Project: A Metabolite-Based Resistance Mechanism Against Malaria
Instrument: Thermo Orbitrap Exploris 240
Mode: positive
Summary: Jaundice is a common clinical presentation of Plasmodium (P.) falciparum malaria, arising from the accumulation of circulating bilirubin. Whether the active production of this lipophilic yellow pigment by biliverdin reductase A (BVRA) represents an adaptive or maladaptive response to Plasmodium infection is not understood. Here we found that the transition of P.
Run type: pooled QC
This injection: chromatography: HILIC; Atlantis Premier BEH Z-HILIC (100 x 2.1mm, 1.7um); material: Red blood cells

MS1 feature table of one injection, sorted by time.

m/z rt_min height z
844.9984 16.36 2.3e5 -
800.6280 16.36 2.2e5 -
888.9398 16.36 2.2e5 -
813.3732 16.36 1.9e5 -
793.4731 16.36 1.6e5 -
836.1649 16.36 1.5e5 -
837.4370 16.36 1.3e5 -
894.2898 16.38 2.8e5 -
795.6306 16.38 2.4e5 -
813.0038 16.38 2.1e5 -
890.2350 16.38 1.8e5 -
887.1738 16.39 3.6e5 -
759.9969 16.39 3.3e5 -
890.1757 16.39 1.9e5 -
845.0550 16.39 1.8e5 -
757.7522 16.39 1.8e5 -
805.4770 16.41 3.8e5 -
844.1067 16.41 2.8e5 -
847.4388 16.41 1.6e5 -
848.2721 16.41 1.5e5 -
848.2196 16.41 1.3e5 -
721.3828 16.43 6.1e5 -
896.5847 16.43 4.5e5 -
722.4762 16.43 2.5e5 -
756.4001 16.43 2.4e5 -
885.6319 16.43 2.0e5 -
758.1507 16.43 2.0e5 -
795.5785 16.43 1.7e5 -
889.0569 16.43 1.4e5 -
721.4781 16.44 3.3e5 -
847.1630 16.44 2.9e5 -
757.7015 16.44 2.8e5 -
889.4675 16.44 1.7e5 -
758.6014 16.44 1.6e5 -
798.9457 16.46 2.2e5 -
837.4997 16.46 1.8e5 3
759.2006 16.47 5.4e5 -
838.7760 16.47 5.0e5 3
757.6519 16.47 4.4e5 -
794.2085 16.47 3.9e5 -
